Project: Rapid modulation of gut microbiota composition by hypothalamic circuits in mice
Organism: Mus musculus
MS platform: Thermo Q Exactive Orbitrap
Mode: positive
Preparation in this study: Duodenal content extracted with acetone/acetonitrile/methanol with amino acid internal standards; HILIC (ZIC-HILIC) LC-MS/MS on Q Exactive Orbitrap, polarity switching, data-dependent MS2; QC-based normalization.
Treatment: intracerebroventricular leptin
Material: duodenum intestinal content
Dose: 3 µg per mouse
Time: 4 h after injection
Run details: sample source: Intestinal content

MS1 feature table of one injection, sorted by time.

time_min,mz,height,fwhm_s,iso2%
14.40,340.1975,6.1e5,16,-
14.40,373.2552,2.6e5,16,-
14.40,379.2046,1.6e5,13,-
14.40,533.3286,1.3e5,13,-
14.40,80.9479,5.2e4,36,-
14.40,123.9408,4.7e4,48,-
14.40,152.0584,4.3e4,16,-
14.45,137.0458,1.5e6,135,-
14.45,269.1605,1.0e6,16,-
14.45,141.1134,7.8e5,84,-
14.45,136.0481,4.8e5,61,-
14.45,669.2941,8.1e4,16,-
14.45,331.2333,7.0e4,13,-
14.45,123.0995,5.4e4,61,-
14.45,105.0739,3.8e4,23,-
14.45,154.9900,3.7e4,32,-
14.50,88.0757,9.0e5,177,-
14.50,82.0481,8.1e5,247,-
14.50,114.0332,1.8e5,49,-
14.50,607.2289,1.3e5,13,-
14.50,110.0600,1.3e5,52,-
14.50,326.1818,1.2e5,16,-
14.50,786.5988,8.1e4,84,-
14.50,698.3863,4.7e4,26,-
14.50,114.0496,4.3e4,49,-
14.50,199.0011,4.1e4,65,-
14.50,114.0795,3.9e4,42,-
14.50,95.0240,3.4e4,26,-
14.56,184.0049,3.1e5,16,-
14.56,166.0726,4.1e4,55,-
14.56,638.5707,3.8e4,19,-
14.56,188.1282,3.6e4,32,-
14.56,172.1333,3.3e4,29,-
14.61,222.0290,6.7e5,19,-
14.61,124.9998,6.2e5,19,-
14.61,83.0629,5.5e5,49,-
14.61,121.0648,3.8e5,58,-
14.61,572.1872,2.7e5,16,-
14.61,98.9836,2.0e5,16,-
14.61,394.0986,1.7e5,13,-
14.61,161.1073,1.5e5,193,-
14.61,91.7833,1.1e5,13,-
14.61,140.0107,9.2e4,13,-
14.61,80.9729,7.6e4,13,-
14.61,139.0947,5.5e4,161,-
14.61,282.1192,3.7e4,39,-
14.66,184.0649,1.8e6,19,-
14.66,389.1209,1.1e6,19,-
14.66,297.1319,9.5e5,19,-
14.66,79.9897,8.1e5,58,-
14.66,185.0707,7.6e5,16,-
14.66,184.0844,5.4e5,16,-
14.66,474.2664,4.3e5,16,-
14.66,86.0712,3.6e5,161,-
14.66,184.0086,3.5e5,10,-
14.66,469.6626,3.0e5,13,-
14.66,166.0263,2.9e5,16,-
14.66,131.0815,2.7e5,23,-
14.66,302.5653,1.7e5,19,-
14.66,114.0346,1.4e5,26,-
14.66,427.1053,1.0e5,13,-
14.66,485.6317,7.6e4,13,-
14.66,782.5668,7.0e4,52,-
14.66,377.2985,6.1e4,68,-
14.66,325.0242,6.0e4,26,-
14.66,787.6027,5.7e4,32,-
14.66,396.3104,5.6e4,100,-
14.66,241.6578,5.0e4,19,-
14.66,150.1277,4.9e4,19,-
14.66,252.1439,4.9e4,32,-
14.66,172.0968,4.7e4,48,-
14.66,172.1525,4.7e4,52,-
14.66,179.1178,4.6e4,87,-
14.66,85.0606,4.2e4,26,-
14.66,176.1070,3.8e4,116,-
14.72,115.0632,8.7e5,347,28
14.72,278.1602,3.0e5,13,-
14.72,66.0340,2.7e5,360,-
14.72,359.2397,2.4e5,29,-
14.72,297.5881,1.2e5,23,-
14.72,110.0201,9.8e4,135,-
14.72,505.2531,7.8e4,13,-
14.72,352.1975,7.1e4,19,-
14.77,269.1605,1.0e6,16,-
14.77,72.0809,7.7e5,22,-
14.77,428.2862,7.3e5,13,-
14.77,214.6468,3.1e5,13,-
14.77,383.2035,1.0e5,29,-
14.77,114.0755,8.0e4,97,-
14.77,283.9976,6.6e4,26,-
14.77,199.1077,4.9e4,151,-
14.77,174.1278,4.1e4,58,-
14.77,97.0635,4.1e4,93,-
14.77,154.0610,3.9e4,71,-
14.77,426.3207,3.5e4,23,-
14.83,198.1236,7.2e5,13,-
14.83,454.3019,1.1e5,19,-
14.83,458.2966,8.5e4,19,-
14.83,160.1332,5.7e4,190,-
14.83,146.1652,4.9e4,77,-
14.83,186.0872,3.8e4,138,-
14.88,322.1870,1.6e6,13,-
14.88,132.0655,3.2e5,19,-
14.88,227.6548,1.1e5,26,-
14.88,385.2553,1.1e5,45,-
14.88,423.2345,6.4e4,13,-
14.93,331.2336,6.2e5,26,-
14.93,374.2394,5.0e5,10,-
14.93,356.1925,3.7e5,13,-
14.93,365.2179,3.1e5,13,-
14.93,300.6821,1.7e5,13,-
14.93,175.1163,6.6e4,29,-
14.93,136.0426,4.9e4,155,-
14.93,213.1232,4.6e4,23,-
14.99,133.1055,1.1e6,26,-
14.99,395.2284,2.6e5,13,-
14.99,634.3213,1.3e5,16,-
14.99,92.0592,1.3e5,16,-
14.99,402.2704,4.7e4,16,-
14.99,132.1424,4.6e4,100,-
15.04,70.0653,4.0e5,74,-
15.04,262.0504,3.5e5,10,-
15.04,457.2403,2.2e5,23,-
15.04,114.0740,1.3e5,55,-
15.04,219.1338,6.2e4,36,-
15.04,77.0364,5.4e4,125,-
15.04,117.0676,4.7e4,48,-
15.04,118.0749,4.3e4,23,-
15.04,294.2271,4.2e4,16,-
15.04,104.0529,4.0e4,20,-
15.04,218.1497,3.6e4,61,-
15.04,114.0814,3.6e4,23,-
15.04,145.0971,3.4e4,218,-
15.04,92.1102,3.2e4,39,-
15.09,123.0552,1.2e6,32,-
15.09,144.9821,1.0e6,132,-
15.09,146.0811,7.9e5,81,-
15.09,114.0704,5.5e5,277,14
15.09,83.0628,4.8e5,39,-
15.09,157.0608,4.1e5,32,-
15.09,197.1032,4.1e5,16,-
15.09,60.0811,2.9e5,36,-
15.09,169.0607,2.9e5,65,-
15.09,304.0224,2.5e5,19,-
15.09,160.0968,2.3e5,49,-
15.09,133.0278,2.0e5,13,-
15.09,142.9385,1.3e5,26,-
15.09,110.0600,1.3e5,68,-
15.09,142.1227,1.2e5,849,-
15.09,389.2349,1.1e5,19,-
15.09,202.9969,9.1e4,26,-
15.09,244.0237,9.1e4,20,-
15.09,171.0763,9.0e4,81,-
15.09,186.1363,8.7e4,13,-
15.09,432.2804,7.9e4,74,-
15.09,345.2236,7.6e4,20,-
15.09,183.9651,7.1e4,16,-
15.09,234.9468,6.1e4,23,-
15.09,133.0800,5.6e4,32,-
15.09,194.0481,5.6e4,29,-
15.09,373.3135,4.9e4,29,-
15.09,271.0744,4.2e4,32,-
15.09,326.0042,3.6e4,16,-
15.09,168.0654,3.4e4,71,-
15.15,294.1809,9.4e5,13,-
15.15,227.1137,7.3e5,26,-
15.15,389.2499,1.9e5,13,-
15.15,322.2120,1.3e5,19,-
15.15,139.9879,4.9e4,58,-
15.15,154.0610,4.1e4,189,-
15.15,308.0908,4.0e4,29,-
15.15,425.3366,3.8e4,42,-
15.20,361.1979,2.1e5,13,-
15.20,361.2439,1.8e5,13,-
15.20,317.2180,1.8e5,13,-
15.20,345.2492,1.6e5,13,-
15.20,182.0303,5.5e4,119,-
15.20,271.1398,5.1e4,23,-
15.20,444.2814,3.9e4,19,-
15.26,288.2026,1.8e6,35,-
15.26,357.2493,8.9e4,35,-
15.26,173.1284,7.2e4,29,-
15.26,132.1126,4.9e4,13,-
15.26,256.1752,3.9e4,61,-
15.26,198.1235,3.3e4,26,-
15.26,181.0970,3.1e4,55,-
15.31,114.0626,5.4e5,71,-
15.31,326.1819,3.5e5,16,-
15.31,192.0617,3.0e5,45,-
15.31,114.0342,1.9e5,51,-
15.31,140.0818,1.3e5,755,-
15.31,83.0812,1.3e5,23,-
15.31,397.2188,8.7e4,16,-
15.31,150.0767,6.3e4,26,-
15.31,529.3343,6.0e4,13,-
15.31,418.2653,4.8e4,13,-
15.31,199.1804,4.7e4,174,-
15.31,154.0723,4.6e4,32,-
15.31,95.0240,3.3e4,67,-
15.36,319.1397,1.4e6,13,-
